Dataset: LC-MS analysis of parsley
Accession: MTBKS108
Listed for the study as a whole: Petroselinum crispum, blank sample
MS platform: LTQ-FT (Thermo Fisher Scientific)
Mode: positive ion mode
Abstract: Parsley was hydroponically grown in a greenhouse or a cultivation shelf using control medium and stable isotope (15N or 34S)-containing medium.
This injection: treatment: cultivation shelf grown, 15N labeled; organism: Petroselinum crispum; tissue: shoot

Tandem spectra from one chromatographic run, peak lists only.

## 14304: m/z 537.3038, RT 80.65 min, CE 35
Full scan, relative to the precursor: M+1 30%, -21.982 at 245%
185.0854 = 23
203.0228 = 81
259.1514 = 74
278.9702 = 21
281.2538 = 17
301.0887 = 11
353.3802 = 12
375.2593 = 100
379.1330 = 11
429.3327 = 13
477.2487 = 22
518.4938 = 18
519.3826 = 65
527.9618 = 15

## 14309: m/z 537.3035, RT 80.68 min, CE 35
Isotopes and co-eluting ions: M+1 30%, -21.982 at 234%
185.0968 = 41
203.1070 = 100
259.0451 = 77
335.1869 = 12
351.3181 = 12
355.3990 = 9
365.2704 = 8
375.2465 = 65
391.2904 = 12
461.2873 = 13
477.4738 = 26
479.1187 = 10
481.4019 = 14
519.3335 = 68

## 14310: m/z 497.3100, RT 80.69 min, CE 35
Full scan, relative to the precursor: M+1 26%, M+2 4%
261.2215 = 17
262.2242 = 19
335.3106 = 89
336.3076 = 100
351.3275 = 13
352.3903 = 19
369.2704 = 17
370.3715 = 21
443.3181 = 22
444.4332 = 49
461.4547 = 18
462.4019 = 29
479.3867 = 33
480.4169 = 47

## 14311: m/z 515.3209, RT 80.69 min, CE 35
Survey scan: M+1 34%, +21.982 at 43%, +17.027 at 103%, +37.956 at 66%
280.2993 = 5
297.2502 = 6
324.8503 = 8
341.3919 = 6
376.9814 = 7
378.0165 = 8
386.3594 = 11
406.2340 = 6
420.3911 = 7
430.9138 = 11
460.1857 = 6
462.6632 = 15
480.3625 = 5
498.4479 = 100

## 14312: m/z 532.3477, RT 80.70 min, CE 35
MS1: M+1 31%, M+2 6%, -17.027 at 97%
353.1761 = 23
354.1656 = 55
376.9700 = 8
403.1295 = 14
432.7258 = 10
440.9293 = 11
475.3859 = 14
489.4326 = 10
497.2516 = 20
498.4258 = 100
514.6671 = 22
515.3609 = 59
516.4580 = 15
524.6841 = 12

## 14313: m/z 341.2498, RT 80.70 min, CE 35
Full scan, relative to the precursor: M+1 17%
135.1401 = 5
247.2925 = 4
323.2433 = 100

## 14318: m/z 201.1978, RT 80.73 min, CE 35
71.0276 = 4
74.9596 = 7
89.0808 = 13
94.9779 = 9
101.0566 = 8
131.0199 = 100
145.0802 = 24
159.0411 = 5
171.1397 = 9

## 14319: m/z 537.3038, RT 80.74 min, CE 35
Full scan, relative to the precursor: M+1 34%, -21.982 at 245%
185.0803 = 25
202.9909 = 85
259.1826 = 100
279.2596 = 44
333.3465 = 12
375.3641 = 92
429.2361 = 13
477.2146 = 18
481.5132 = 33
491.4724 = 16
501.3085 = 11
518.8161 = 40
519.4900 = 61
520.4323 = 10

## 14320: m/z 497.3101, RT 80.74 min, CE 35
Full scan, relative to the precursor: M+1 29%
261.1359 = 19
262.2850 = 15
335.2944 = 89
336.2835 = 100
351.3438 = 16
352.3481 = 14
369.3065 = 14
370.4081 = 20
443.4365 = 30
444.4228 = 44
461.4369 = 22
462.3872 = 22
479.4444 = 40
480.3934 = 46

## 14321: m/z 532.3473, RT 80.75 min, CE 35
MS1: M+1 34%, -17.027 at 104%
261.2337 = 18
291.9325 = 10
329.2390 = 13
343.1177 = 12
353.0042 = 31
354.3107 = 46
389.3655 = 13
465.2732 = 9
497.5695 = 43
498.3002 = 100
514.3953 = 17
515.4295 = 87
524.2381 = 16
525.0924 = 11

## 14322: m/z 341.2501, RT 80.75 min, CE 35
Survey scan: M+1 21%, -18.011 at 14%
135.0353 = 4
247.2755 = 5
323.2752 = 100

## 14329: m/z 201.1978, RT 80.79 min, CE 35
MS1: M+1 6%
68.9523 = 3
71.0339 = 5
75.0192 = 6
89.0488 = 10
95.0784 = 10
101.0525 = 7
131.0300 = 100
145.1286 = 24
159.1589 = 4
171.1258 = 8
185.2295 = 3

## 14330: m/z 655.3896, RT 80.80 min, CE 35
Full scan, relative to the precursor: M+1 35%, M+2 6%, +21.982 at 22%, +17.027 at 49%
297.2445 = 9
390.4063 = 11
393.2059 = 10
406.6572 = 11
423.1069 = 12
440.6588 = 9
509.5411 = 9
555.2139 = 24
587.9794 = 8
595.5967 = 24
606.2825 = 11
619.5252 = 13
636.6336 = 78
637.5498 = 100

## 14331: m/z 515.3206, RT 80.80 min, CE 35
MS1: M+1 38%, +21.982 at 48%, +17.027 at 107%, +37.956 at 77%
192.9897 = 12
311.2591 = 18
353.1471 = 16
354.2817 = 13
404.4643 = 19
412.4515 = 14
420.4222 = 30
424.2996 = 12
434.8169 = 15
474.7418 = 20
480.2665 = 24
498.2470 = 100
506.9589 = 22
507.7749 = 27

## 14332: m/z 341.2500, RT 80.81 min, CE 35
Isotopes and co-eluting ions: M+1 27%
121.1065 = 4
134.9807 = 4
323.2389 = 100

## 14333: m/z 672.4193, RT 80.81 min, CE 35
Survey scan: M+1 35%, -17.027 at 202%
360.4161 = 13
427.3044 = 23
441.4963 = 14
479.8455 = 16
483.0989 = 25
537.0576 = 14
538.4301 = 23
551.8671 = 15
574.2664 = 19
627.0522 = 53
629.9520 = 21
653.5186 = 89
654.4707 = 100
655.4440 = 33

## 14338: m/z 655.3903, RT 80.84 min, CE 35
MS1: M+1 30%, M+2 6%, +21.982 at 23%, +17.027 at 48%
365.0818 = 13
447.1614 = 9
467.7468 = 10
473.4995 = 9
482.1546 = 8
491.1384 = 11
513.5009 = 10
541.2321 = 9
544.4645 = 8
564.4786 = 8
581.4050 = 9
609.4617 = 9
636.6633 = 100
637.6102 = 45

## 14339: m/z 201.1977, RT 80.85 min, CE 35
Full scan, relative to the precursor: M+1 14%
70.9303 = 5
75.0019 = 6
89.0858 = 11
95.0154 = 9
101.0591 = 9
115.0387 = 3
131.0426 = 100
145.1237 = 25
159.1288 = 5
171.1418 = 9

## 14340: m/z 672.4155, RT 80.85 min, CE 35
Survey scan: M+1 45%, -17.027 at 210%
331.3387 = 38
344.9489 = 31
361.1686 = 30
406.2652 = 33
548.5106 = 24
573.9212 = 29
587.5611 = 32
612.5365 = 37
620.3373 = 22
623.3846 = 29
653.6641 = 100
654.9193 = 69
655.6310 = 41
662.8838 = 46

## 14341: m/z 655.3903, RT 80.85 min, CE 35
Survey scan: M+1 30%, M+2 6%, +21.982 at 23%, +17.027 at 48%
465.3963 = 14
543.3140 = 13
565.1906 = 22
595.2772 = 28
597.2675 = 15
598.2468 = 17
602.8671 = 13
610.5881 = 21
612.2214 = 14
613.5318 = 15
628.7339 = 21
637.5629 = 100
638.5322 = 90
639.2694 = 18

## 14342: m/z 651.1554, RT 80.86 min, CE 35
271.0518 = 100
433.0825 = 5
475.0862 = 3
519.1268 = 58
565.0359 = 5
633.5076 = 3

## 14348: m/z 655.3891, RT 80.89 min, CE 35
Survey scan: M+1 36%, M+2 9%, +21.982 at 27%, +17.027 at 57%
341.3196 = 12
349.2449 = 13
403.7114 = 10
455.2905 = 10
537.1192 = 15
557.6072 = 9
588.6757 = 15
603.2924 = 8
609.5387 = 14
611.7043 = 8
619.3703 = 9
622.3957 = 10
636.6290 = 100
637.4880 = 83

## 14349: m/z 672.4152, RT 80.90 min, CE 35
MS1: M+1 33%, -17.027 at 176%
417.4744 = 13
455.4041 = 14
492.5277 = 24
518.8176 = 16
530.1551 = 14
540.3701 = 13
574.5644 = 23
606.7336 = 11
612.2538 = 36
625.8942 = 14
644.1312 = 14
653.7890 = 100
654.4766 = 75
655.4919 = 36

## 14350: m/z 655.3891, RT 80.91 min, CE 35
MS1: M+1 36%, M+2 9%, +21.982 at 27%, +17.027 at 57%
315.3322 = 11
359.3107 = 11
365.0775 = 20
437.5286 = 14
541.4528 = 21
554.3109 = 24
566.3223 = 14
581.3581 = 14
609.7067 = 16
610.6016 = 18
619.4584 = 12
637.6043 = 100
638.7877 = 55
639.4859 = 13

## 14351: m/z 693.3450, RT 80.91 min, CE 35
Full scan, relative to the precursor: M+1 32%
261.1211 = 17
292.9888 = 35
321.0814 = 43
437.2779 = 31
443.4186 = 39
455.1251 = 35
491.3854 = 40
513.4670 = 18
530.2841 = 23
591.4017 = 24
625.8890 = 31
634.9460 = 40
674.5629 = 51
675.5267 = 100

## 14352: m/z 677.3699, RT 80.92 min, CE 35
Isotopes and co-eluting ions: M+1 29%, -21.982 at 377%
515.4158 = 100
516.4327 = 8

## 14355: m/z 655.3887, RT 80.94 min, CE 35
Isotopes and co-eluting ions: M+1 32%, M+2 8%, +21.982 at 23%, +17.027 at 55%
361.3715 = 10
389.2927 = 18
446.0433 = 10
491.3904 = 10
555.6163 = 16
596.0815 = 23
597.3728 = 10
598.3719 = 8
611.5269 = 21
619.7188 = 12
637.6437 = 100
638.4918 = 50
639.4501 = 16
647.6797 = 12

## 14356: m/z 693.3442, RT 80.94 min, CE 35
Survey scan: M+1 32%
321.1584 = 39
363.2723 = 27
491.3347 = 38
531.4100 = 33
543.5567 = 24
545.4449 = 25
611.2844 = 26
647.5347 = 33
649.5970 = 49
665.4025 = 48
674.6471 = 100
675.5779 = 75
676.3679 = 26
683.8072 = 30

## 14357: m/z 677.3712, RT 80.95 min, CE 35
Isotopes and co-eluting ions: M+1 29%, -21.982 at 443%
515.4343 = 100
516.4344 = 7

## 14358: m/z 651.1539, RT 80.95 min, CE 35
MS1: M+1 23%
271.1252 = 100
433.1218 = 5
475.1301 = 3
519.2241 = 54
565.1816 = 4
633.2828 = 4

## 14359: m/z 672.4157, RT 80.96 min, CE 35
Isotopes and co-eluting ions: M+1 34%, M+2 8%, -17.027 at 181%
293.1891 = 27
308.2996 = 15
337.3546 = 12
435.3984 = 12
456.3417 = 20
473.4476 = 13
585.2225 = 15
616.7842 = 15
628.6116 = 14
629.4229 = 16
636.9913 = 22
646.5098 = 22
650.8465 = 16
655.3104 = 100

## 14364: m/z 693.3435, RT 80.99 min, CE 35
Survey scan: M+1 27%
293.0312 = 61
321.2115 = 61
455.3504 = 81
491.3738 = 52
531.3646 = 44
595.4980 = 55
607.2648 = 40
633.3948 = 56
634.5064 = 36
646.8825 = 42
661.2804 = 46
674.7167 = 94
675.4536 = 100
684.0799 = 47

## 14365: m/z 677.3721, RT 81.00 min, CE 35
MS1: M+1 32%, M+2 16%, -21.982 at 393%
515.4550 = 100
516.4245 = 7

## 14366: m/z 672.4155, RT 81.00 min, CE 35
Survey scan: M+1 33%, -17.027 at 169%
325.0782 = 12
411.3340 = 13
486.5807 = 12
501.2684 = 12
506.0958 = 12
515.8890 = 16
574.6922 = 11
598.4975 = 12
613.3226 = 18
629.2308 = 29
637.5164 = 12
654.3293 = 15
655.3635 = 100
656.2553 = 16

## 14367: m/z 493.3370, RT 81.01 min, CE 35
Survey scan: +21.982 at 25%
261.1803 = 11
279.2197 = 26
329.1812 = 23
347.3115 = 17
351.3964 = 19
419.1163 = 21
433.3591 = 13
435.3651 = 30
457.3209 = 40
461.2825 = 23
465.2976 = 12
474.4091 = 27
475.1784 = 100
475.8203 = 17

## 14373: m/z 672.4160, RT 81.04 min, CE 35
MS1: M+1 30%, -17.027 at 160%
330.3326 = 10
476.5824 = 16
493.5607 = 10
499.5083 = 12
557.2388 = 12
587.2093 = 19
593.0853 = 17
605.7303 = 10
613.2239 = 21
615.5855 = 17
637.6369 = 12
641.5349 = 22
647.8728 = 17
655.4126 = 100

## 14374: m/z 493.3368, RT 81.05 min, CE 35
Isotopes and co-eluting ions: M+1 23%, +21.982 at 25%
213.1376 = 13
376.3820 = 9
392.4318 = 8
393.7566 = 8
421.4137 = 8
434.4590 = 12
435.4711 = 16
447.5335 = 9
452.1113 = 11
457.2360 = 25
458.0186 = 10
465.4049 = 13
471.4966 = 11
475.4772 = 100

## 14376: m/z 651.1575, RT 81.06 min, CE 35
271.1373 = 100
433.1359 = 5
475.2179 = 5
519.2333 = 54
565.2481 = 5
632.5648 = 3
633.6266 = 5

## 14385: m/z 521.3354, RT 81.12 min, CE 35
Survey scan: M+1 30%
185.0527 = 100
503.3711 = 75

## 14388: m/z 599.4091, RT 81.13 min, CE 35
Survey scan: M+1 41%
203.0558 = 9
209.0419 = 7
221.1221 = 32
233.1727 = 8
364.3468 = 7
365.1095 = 7
377.3795 = 9
391.4277 = 8
493.3967 = 9
507.4949 = 67
525.5473 = 12
553.4143 = 8
563.3014 = 15
581.3951 = 100

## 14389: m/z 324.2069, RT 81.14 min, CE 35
212.0604 = 3
268.1862 = 100

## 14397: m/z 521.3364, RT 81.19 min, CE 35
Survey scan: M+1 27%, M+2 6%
184.9823 = 100
503.4213 = 70

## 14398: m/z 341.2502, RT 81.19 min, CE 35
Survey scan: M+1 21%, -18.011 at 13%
135.0923 = 3
247.3057 = 4
323.2381 = 100

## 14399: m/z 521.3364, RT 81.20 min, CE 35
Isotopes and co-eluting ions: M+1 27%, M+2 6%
185.0197 = 100
186.1371 = 10
503.4346 = 43
504.5261 = 32

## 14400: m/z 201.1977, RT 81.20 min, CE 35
69.0825 = 4
70.9322 = 4
75.0607 = 7
89.0154 = 13
95.0123 = 9
101.0160 = 7
115.0185 = 4
131.0584 = 100
145.0724 = 23
159.1112 = 7
171.0968 = 9
183.1295 = 3
185.2303 = 4

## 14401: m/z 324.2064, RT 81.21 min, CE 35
212.0557 = 3
268.1697 = 100

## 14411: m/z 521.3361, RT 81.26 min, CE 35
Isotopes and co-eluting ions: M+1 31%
185.0289 = 100
503.5005 = 67

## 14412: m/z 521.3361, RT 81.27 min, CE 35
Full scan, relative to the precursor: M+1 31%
185.0254 = 100
186.1201 = 10
503.4257 = 52
504.4092 = 39

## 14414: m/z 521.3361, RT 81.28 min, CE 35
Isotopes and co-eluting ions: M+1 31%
185.0401 = 100
186.0755 = 35
186.9865 = 21
463.3627 = 3
504.3689 = 38
505.4452 = 95

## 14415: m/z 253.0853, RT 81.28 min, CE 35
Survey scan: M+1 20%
129.0215 = 9
150.9445 = 100
169.0597 = 6
176.9072 = 9
185.0731 = 7
193.1168 = 8
195.0732 = 9
197.1272 = 16
209.0672 = 10
211.1802 = 12
217.2755 = 16
225.2281 = 23
235.0790 = 53
238.1592 = 22

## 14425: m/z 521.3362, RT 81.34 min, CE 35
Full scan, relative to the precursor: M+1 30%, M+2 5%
185.0338 = 100
186.0971 = 8
503.4138 = 51
504.4935 = 32

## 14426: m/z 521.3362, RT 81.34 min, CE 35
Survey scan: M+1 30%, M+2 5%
184.9979 = 100
186.0230 = 35
187.1381 = 25
503.3348 = 4
504.9859 = 46
505.5912 = 86

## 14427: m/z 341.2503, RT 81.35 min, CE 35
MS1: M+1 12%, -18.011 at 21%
135.0709 = 4
323.2599 = 100

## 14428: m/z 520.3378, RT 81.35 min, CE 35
184.0096 = 100
501.7805 = 6
502.4728 = 68

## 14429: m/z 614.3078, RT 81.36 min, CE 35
385.7076 = 12
439.7224 = 13
442.3130 = 12
445.7407 = 13
522.6318 = 16
553.4824 = 32
555.5090 = 13
567.8663 = 14
578.6696 = 20
581.2947 = 19
582.4691 = 13
595.3920 = 100
596.3759 = 52
597.2233 = 24

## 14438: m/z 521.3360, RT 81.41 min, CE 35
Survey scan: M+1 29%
185.0401 = 100
186.0583 = 30
187.1017 = 10
504.4234 = 70
505.4252 = 44

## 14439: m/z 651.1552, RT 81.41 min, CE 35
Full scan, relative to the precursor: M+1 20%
271.1112 = 100
433.1194 = 6
519.2264 = 64
565.0621 = 5
632.4599 = 4
633.5097 = 5

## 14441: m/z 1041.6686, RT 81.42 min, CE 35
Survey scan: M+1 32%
502.5722 = 9
503.5532 = 41
520.1160 = 4
521.3275 = 100
535.2950 = 7
705.3035 = 11
981.4969 = 7
1023.6064 = 3

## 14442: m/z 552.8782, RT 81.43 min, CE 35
283.2810 = 16
348.3523 = 15
374.2952 = 17
384.1126 = 13
425.2834 = 20
476.1473 = 15
493.6638 = 15
494.7321 = 17
507.5825 = 22
510.8132 = 16
516.7352 = 18
524.5949 = 18
534.3834 = 100
535.4825 = 23

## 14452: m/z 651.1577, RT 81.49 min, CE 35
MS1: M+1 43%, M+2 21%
271.0623 = 100
433.1250 = 5
475.1191 = 3
519.1656 = 60
565.1559 = 7
